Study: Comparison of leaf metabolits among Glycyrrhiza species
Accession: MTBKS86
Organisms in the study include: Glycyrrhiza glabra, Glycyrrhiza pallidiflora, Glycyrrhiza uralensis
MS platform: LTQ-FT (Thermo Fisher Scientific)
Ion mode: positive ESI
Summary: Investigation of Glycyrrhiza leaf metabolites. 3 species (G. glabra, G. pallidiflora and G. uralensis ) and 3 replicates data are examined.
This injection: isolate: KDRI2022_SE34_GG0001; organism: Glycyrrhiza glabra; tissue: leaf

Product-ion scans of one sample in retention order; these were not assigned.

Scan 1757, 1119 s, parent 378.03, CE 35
MZ,rel. int. (%)
309.99,100

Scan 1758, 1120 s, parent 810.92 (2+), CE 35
MZ,rel. int. (%)
308.19,4
666.08,22
671.15,4
680.05,83
680.99,9
722.61,21
727.72,7
728.34,4
736.37,100
737.01,77
788.11,29
788.94,7
793.17,14
794.05,7
801.57,5
994.49,7
1065.46,11
1066.47,5
1164.50,28
1165.59,15
1221.61,11
1222.70,7

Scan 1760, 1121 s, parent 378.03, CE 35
MZ,rel. int. (%)
309.98,100

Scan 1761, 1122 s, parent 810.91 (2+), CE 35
MZ,rel. int. (%)
538.27,3
665.85,15
666.46,10
679.85,53
680.50,35
722.61,20
727.91,6
736.38,100
737.00,77
788.13,31
788.98,3
793.17,10
794.00,4
801.61,5
994.52,6
995.52,3
1065.49,12
1066.47,6
1164.51,30
1165.57,16
1221.53,13
1222.61,7

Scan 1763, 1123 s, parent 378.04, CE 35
MZ,rel. int. (%)
309.94,100

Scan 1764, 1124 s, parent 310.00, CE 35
MZ,rel. int. (%)
176.92,7
201.97,9
204.04,19
208.11,5
209.07,6
211.06,3
244.05,27
245.18,7
246.07,60
247.15,8
268.00,51
282.01,100

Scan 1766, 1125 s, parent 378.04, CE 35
MZ,rel. int. (%)
309.95,100

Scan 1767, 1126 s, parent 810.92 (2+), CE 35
MZ,rel. int. (%)
666.07,16
679.89,33
680.50,26
722.40,12
723.15,6
727.73,5
736.57,100
737.46,7
788.08,17
789.01,4
792.83,4
793.62,6
801.67,4
994.45,4
1065.47,8
1066.53,4
1164.54,18
1165.58,10
1221.62,9
1222.61,5

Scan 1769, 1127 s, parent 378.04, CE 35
MZ,rel. int. (%)
309.97,100

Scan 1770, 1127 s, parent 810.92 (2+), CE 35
MZ,rel. int. (%)
308.26,4
666.10,22
679.84,53
680.50,39
722.37,12
723.02,15
727.78,9
736.36,100
737.02,71
788.14,29
793.21,10
793.98,5
801.62,4
994.47,6
995.47,3
1065.52,10
1066.45,7
1164.51,28
1165.59,14
1166.64,3
1221.57,10
1222.62,6

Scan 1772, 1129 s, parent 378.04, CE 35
MZ,rel. int. (%)
309.96,100

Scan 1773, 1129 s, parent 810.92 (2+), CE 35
MZ,rel. int. (%)
666.11,14
679.82,29
680.49,25
722.65,12
728.00,4
736.58,100
737.46,9
788.10,19
793.54,8
994.47,4
1065.53,8
1066.55,3
1164.53,17
1165.54,12
1221.56,7
1222.59,4

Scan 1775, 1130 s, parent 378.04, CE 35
MZ,rel. int. (%)
309.98,100

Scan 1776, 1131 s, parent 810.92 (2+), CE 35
MZ,rel. int. (%)
308.27,5
456.25,4
666.06,21
680.05,89
680.93,6
722.59,23
727.63,8
728.47,4
736.37,100
737.01,71
787.88,17
788.53,15
792.90,6
793.70,13
801.67,4
994.42,6
1065.51,12
1066.49,5
1164.55,30
1165.57,17
1221.59,12
1222.60,9

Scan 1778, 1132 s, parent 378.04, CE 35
MZ,rel. int. (%)
309.97,100

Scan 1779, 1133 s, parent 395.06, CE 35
MZ,rel. int. (%)
185.08,8
215.03,5
233.00,100
377.06,25

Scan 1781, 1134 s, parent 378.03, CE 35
MZ,rel. int. (%)
310.01,100

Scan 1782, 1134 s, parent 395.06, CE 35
MZ,rel. int. (%)
185.11,8
215.13,5
233.03,100
377.16,25

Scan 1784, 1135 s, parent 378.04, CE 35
MZ,rel. int. (%)
309.98,100

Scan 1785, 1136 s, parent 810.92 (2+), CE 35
MZ,rel. int. (%)
665.83,10
666.56,6
679.81,29
680.47,26
722.65,14
727.69,4
736.57,100
737.46,9
788.11,16
793.16,9
801.70,3
994.49,4
1065.47,7
1066.52,4
1164.52,16
1165.57,9
1221.56,7
1222.57,5

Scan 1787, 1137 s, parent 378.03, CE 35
MZ,rel. int. (%)
309.98,100

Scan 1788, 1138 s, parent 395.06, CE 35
MZ,rel. int. (%)
185.10,8
215.04,5
233.04,100
377.06,25

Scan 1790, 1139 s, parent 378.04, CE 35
MZ,rel. int. (%)
309.98,100

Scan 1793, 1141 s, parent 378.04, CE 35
MZ,rel. int. (%)
309.98,100

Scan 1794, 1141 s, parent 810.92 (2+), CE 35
MZ,rel. int. (%)
308.19,3
666.11,24
671.49,3
679.88,52
680.50,35
722.48,16
723.16,10
728.06,9
736.39,100
737.00,69
788.09,30
789.00,3
792.79,4
793.55,15
994.46,7
995.56,3
1065.47,13
1066.52,6
1164.54,29
1165.54,14
1221.58,12
1222.59,7

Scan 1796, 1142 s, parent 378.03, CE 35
MZ,rel. int. (%)
309.98,100

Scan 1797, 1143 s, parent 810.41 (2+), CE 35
MZ,rel. int. (%)
666.07,14
680.07,57
681.05,5
722.60,15
727.71,5
736.60,100
737.46,8
788.10,17
793.13,9
794.08,3
994.42,4
1065.48,7
1066.54,5
1164.52,17
1165.56,10
1221.56,6
1222.61,5

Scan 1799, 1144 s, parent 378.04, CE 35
MZ,rel. int. (%)
309.96,100

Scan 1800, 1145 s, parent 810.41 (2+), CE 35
MZ,rel. int. (%)
308.18,4
456.28,4
666.08,24
680.06,82
680.98,6
722.42,17
723.07,10
727.79,7
736.39,100
737.00,76
788.13,28
788.96,3
793.23,11
794.02,6
801.66,5
994.45,7
1065.50,12
1066.55,7
1164.53,28
1165.58,17
1221.56,12
1222.60,8

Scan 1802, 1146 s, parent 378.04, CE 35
MZ,rel. int. (%)
309.95,100

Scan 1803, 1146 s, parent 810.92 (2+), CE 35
MZ,rel. int. (%)
665.86,9
666.54,6
679.84,33
680.52,24
722.38,8
723.03,8
727.73,6
736.59,100
737.46,7
787.90,10
788.52,9
793.19,7
794.00,3
801.67,4
994.42,4
1065.50,7
1066.49,3
1164.52,18
1165.57,9
1221.57,7
1222.57,5

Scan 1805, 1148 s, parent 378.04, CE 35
MZ,rel. int. (%)
309.95,100

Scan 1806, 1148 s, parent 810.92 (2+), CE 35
MZ,rel. int. (%)
666.09,15
680.04,52
680.95,5
722.41,7
723.03,8
727.72,4
736.57,100
737.44,9
787.85,12
788.55,11
793.16,8
794.01,4
801.60,4
994.48,4
1065.47,8
1066.53,4
1164.54,18
1165.57,10
1221.54,7
1222.57,5

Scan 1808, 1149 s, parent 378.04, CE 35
MZ,rel. int. (%)
309.99,100

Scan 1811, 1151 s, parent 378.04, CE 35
MZ,rel. int. (%)
309.97,100

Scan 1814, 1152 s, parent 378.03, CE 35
MZ,rel. int. (%)
309.97,100

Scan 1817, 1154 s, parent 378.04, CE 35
MZ,rel. int. (%)
309.94,100

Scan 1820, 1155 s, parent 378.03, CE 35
MZ,rel. int. (%)
309.98,100

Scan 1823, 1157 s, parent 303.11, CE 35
MZ,rel. int. (%)
141.07,100
165.13,17
177.09,6
183.15,14
203.15,6
207.10,16
249.14,7
259.13,4
267.11,48
275.18,3
285.13,33

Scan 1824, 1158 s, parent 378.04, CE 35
MZ,rel. int. (%)
309.95,100

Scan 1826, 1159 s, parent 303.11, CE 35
MZ,rel. int. (%)
141.09,100
165.09,16
183.08,11
207.06,14
249.10,5
267.09,46
285.06,22

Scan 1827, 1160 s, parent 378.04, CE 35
MZ,rel. int. (%)
310.01,100

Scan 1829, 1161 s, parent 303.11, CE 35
MZ,rel. int. (%)
141.05,100
165.04,17
183.07,9
207.06,15
249.11,7
267.08,54
285.08,26

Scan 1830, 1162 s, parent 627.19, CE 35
MZ,rel. int. (%)
325.26,21
382.23,5
395.26,6
396.24,11
397.31,5
413.25,15
414.29,30
415.34,10
451.40,4
478.22,6
594.39,8
595.29,3
608.31,100
609.31,49
610.31,7

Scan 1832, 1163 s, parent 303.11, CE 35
MZ,rel. int. (%)
141.06,100
165.10,18
183.11,13
207.04,12
249.14,5
267.14,48
285.02,19

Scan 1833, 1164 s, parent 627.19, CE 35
MZ,rel. int. (%)
325.22,28
381.47,3
382.27,6
395.35,8
396.35,9
397.24,4
413.21,14
414.24,34
415.25,8
416.44,5
450.37,4
451.36,3
478.38,8
487.00,4
594.26,10
608.27,100
609.30,52

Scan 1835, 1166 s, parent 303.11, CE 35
MZ,rel. int. (%)
141.04,100
165.13,18
183.03,12
207.08,15
249.17,6
267.03,51
285.15,20

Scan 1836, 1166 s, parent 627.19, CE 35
MZ,rel. int. (%)
325.16,20
347.15,5
382.21,5
383.34,3
395.34,5
396.33,9
397.22,3
413.20,17
414.24,35
415.34,7
450.44,4
451.19,3
478.28,10
594.32,9
608.28,100
609.29,55
610.45,5

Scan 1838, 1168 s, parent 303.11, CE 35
MZ,rel. int. (%)
141.05,100
165.10,16
183.10,12
203.15,3
207.14,13
237.15,3
249.07,7
267.10,50
285.08,31

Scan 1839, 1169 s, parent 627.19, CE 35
MZ,rel. int. (%)
325.08,19
382.12,4
383.37,3
396.24,14
397.27,4
413.28,16
414.27,27
415.34,12
450.30,3
478.32,9
594.38,11
595.33,5
608.27,100
609.30,56
610.23,5

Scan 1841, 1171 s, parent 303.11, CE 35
MZ,rel. int. (%)
141.08,100
165.14,16
181.11,3
183.02,13
207.07,13
249.04,5
267.12,46
285.08,35

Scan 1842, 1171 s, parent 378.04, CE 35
MZ,rel. int. (%)
309.97,100

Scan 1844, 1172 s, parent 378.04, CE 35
MZ,rel. int. (%)
309.97,100

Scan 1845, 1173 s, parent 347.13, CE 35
MZ,rel. int. (%)
185.19,20
203.05,13
285.24,27
301.17,100
329.20,7

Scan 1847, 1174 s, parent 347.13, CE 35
MZ,rel. int. (%)
167.10,3
185.10,21
203.16,12
285.14,27
301.15,100
329.15,6

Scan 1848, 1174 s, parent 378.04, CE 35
MZ,rel. int. (%)
309.98,100

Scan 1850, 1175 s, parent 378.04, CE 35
MZ,rel. int. (%)
309.97,100

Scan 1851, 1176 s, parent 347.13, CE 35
MZ,rel. int. (%)
185.16,19
203.17,12
285.16,26
301.17,100
329.22,5

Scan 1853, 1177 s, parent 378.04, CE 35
MZ,rel. int. (%)
309.95,100

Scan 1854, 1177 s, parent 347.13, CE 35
MZ,rel. int. (%)
167.12,3
185.17,21
203.02,14
285.15,28
301.14,100
329.23,6
